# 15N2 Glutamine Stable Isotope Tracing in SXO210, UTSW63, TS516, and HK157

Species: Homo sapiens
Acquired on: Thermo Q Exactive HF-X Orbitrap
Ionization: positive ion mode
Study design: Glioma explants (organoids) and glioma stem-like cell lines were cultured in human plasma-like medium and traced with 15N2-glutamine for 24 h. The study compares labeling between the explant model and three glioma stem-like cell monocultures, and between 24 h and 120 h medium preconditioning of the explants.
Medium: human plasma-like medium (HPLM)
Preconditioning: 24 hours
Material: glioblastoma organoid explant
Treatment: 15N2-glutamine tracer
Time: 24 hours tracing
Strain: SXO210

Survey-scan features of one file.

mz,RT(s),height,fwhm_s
267.171,68,2.3e6,8
135.080,68,2.2e6,9
365.221,68,1.7e6,8
118.065,68,1.6e6,9
504.351,68,1.2e6,10
593.440,68,1.2e6,7
592.404,68,1.0e6,11
502.372,68,9.6e5,9
379.237,68,9.1e5,8
752.515,68,8.8e5,10
243.182,69,1.8e6,15
356.278,69,1.6e6,10
708.487,69,1.5e6,10
249.205,69,1.4e6,9
571.426,69,1.4e6,6
198.185,69,1.4e6,12
109.101,69,1.2e6,23
398.240,69,1.1e6,8
590.423,69,1.0e6,9
372.273,69,1.0e6,10
272.258,69,9.0e5,8
323.174,69,8.8e5,11
228.195,70,8.9e6,15
832.583,70,1.5e6,14
615.453,70,1.4e6,11
548.377,70,1.1e6,11
158.153,70,1.1e6,12
227.127,70,9.5e5,11
769.556,72,2.3e6,16
820.620,72,1.4e6,12
781.592,72,1.2e6,15
217.161,72,9.2e5,11
123.080,72,9.0e5,19
782.567,73,2.1e7,14
808.583,73,7.7e6,12
756.552,73,3.5e6,16
792.587,73,2.8e6,14
834.598,73,2.6e6,12
207.158,73,2.4e6,10
818.604,73,2.1e6,14
774.598,73,2.1e6,17
744.588,73,2.0e6,16
485.357,73,1.9e6,12
836.614,73,1.8e6,11
792.552,73,1.5e6,16
225.269,73,1.4e6,10
822.634,73,1.2e6,15
794.567,73,1.0e6,6
460.325,73,1.0e6,11
754.535,73,1.0e6,14
784.583,74,1.4e7,15
776.557,74,7.0e6,16
806.567,74,4.6e6,12
748.525,74,3.1e6,14
766.572,74,2.8e6,14
730.536,74,2.3e6,14
838.629,74,1.5e6,14
738.541,74,1.0e6,12
790.535,74,9.2e5,12
758.568,75,3.8e7,16
786.599,75,2.9e7,17
752.557,75,1.9e7,17
810.599,75,1.4e7,14
794.603,75,7.7e6,15
774.541,75,3.2e6,15
84.508,75,3.2e6,11
780.551,75,2.6e6,14
768.587,75,2.2e6,16
798.538,75,1.7e6,17
84.619,75,1.5e6,15
770.603,75,1.4e6,11
97.064,75,1.3e6,17
772.618,75,1.2e6,15
702.541,75,9.3e5,16
760.584,76,1.9e8,16
732.552,76,3.8e7,16
788.614,76,2.5e7,18
750.541,76,7.9e6,15
84.508,76,4.9e6,18
724.526,76,4.2e6,16
746.567,76,3.4e6,17
746.603,76,3.2e6,17
778.572,76,2.9e6,16
780.588,76,2.4e6,14
766.535,76,2.0e6,15
200.164,76,1.2e6,11
706.536,77,5.3e6,16
356.351,77,1.9e6,16
358.367,77,1.6e6,12
757.555,77,1.6e6,12
770.567,77,1.3e6,16
772.583,77,1.2e6,16
728.556,77,1.1e6,17
734.568,78,2.8e7,16
768.551,78,4.6e6,16
124.087,78,2.9e6,18
744.552,78,1.8e6,15
718.572,78,1.8e6,11
585.372,78,1.6e6,17
749.529,78,1.3e6,14
84.620,78,1.2e6,3
760.616,78,1.2e6,18
718.537,78,1.1e6,12
293.190,78,1.0e6,18
688.497,78,9.7e5,15
608.382,80,1.2e6,15
730.572,80,1.1e6,16
837.530,80,9.9e5,16
652.409,80,9.7e5,17
720.552,80,9.5e5,15
122.096,82,4.8e6,11
754.569,83,1.8e6,12
330.336,83,1.8e6,15
172.132,83,1.6e6,14
520.331,84,3.1e6,15
814.685,84,1.4e6,18
564.357,85,1.9e6,15
705.586,85,1.1e6,6
174.148,86,9.2e5,15
432.279,87,5.6e6,14
476.305,87,4.4e6,14
415.252,87,8.7e5,11
388.253,89,7.8e6,11
731.605,90,3.4e7,22
703.573,90,3.2e7,28
729.588,90,5.6e6,23
184.073,90,3.4e6,26
813.682,90,2.2e6,27
717.588,90,1.7e6,25
371.226,90,1.6e6,10
290.268,90,1.1e6,18
344.227,91,6.8e6,11
327.200,91,1.7e6,11
372.346,93,1.3e6,20
701.556,93,9.1e5,23
300.200,94,3.8e6,10
283.174,94,3.0e6,11
733.610,94,2.3e6,28
125.071,94,1.1e6,34
689.557,94,9.7e5,23
627.532,95,2.7e6,20
836.541,95,2.5e6,26
456.403,95,2.0e6,26
163.122,95,1.6e6,13
629.549,95,1.2e6,20
274.273,95,1.2e6,19
239.148,99,4.5e6,11
256.175,99,1.9e6,11
454.387,100,3.8e6,26
160.133,100,1.6e6,15
840.573,100,1.0e6,25
298.345,101,1.1e6,35
603.532,101,9.0e5,19
428.372,102,2.7e7,32
838.557,102,1.2e6,23
837.546,102,1.1e6,24
272.257,102,1.1e6,24
212.148,102,1.0e6,10
195.122,103,1.2e7,9
605.548,103,1.4e6,24
217.104,103,1.3e6,9
814.557,103,1.1e6,25
452.372,103,1.0e6,24
138.091,106,1.9e7,13
790.557,107,3.0e6,23
427.359,107,2.2e6,34
195.058,107,1.1e6,13
426.356,111,1.0e7,28
132.101,115,1.9e6,17
400.341,116,4.1e6,34
114.091,116,2.0e6,31
160.042,117,4.0e6,11
176.070,117,1.8e6,10
335.105,119,3.6e6,10
168.122,119,1.8e6,10
151.096,121,4.5e6,9
430.379,121,1.7e6,30
144.982,124,2.8e6,28
86.096,124,1.3e6,7
88.075,126,3.9e6,60
360.201,126,3.4e6,16
522.353,127,2.2e6,27
524.369,128,2.6e6,25
398.325,130,9.6e5,28
86.096,131,1.4e6,6
445.184,134,9.1e5,16
226.180,135,1.0e7,7
244.190,135,6.5e6,7
198.185,135,9.2e5,8
496.338,136,1.3e7,14
123.055,136,2.3e6,5
370.294,136,1.1e6,15
124.087,138,1.1e7,9
393.172,138,4.3e6,25
343.294,138,3.1e6,10
466.327,138,2.3e6,16
444.366,138,1.8e6,14
240.231,138,1.6e6,10
442.350,138,1.5e6,13
246.205,138,1.3e6,13
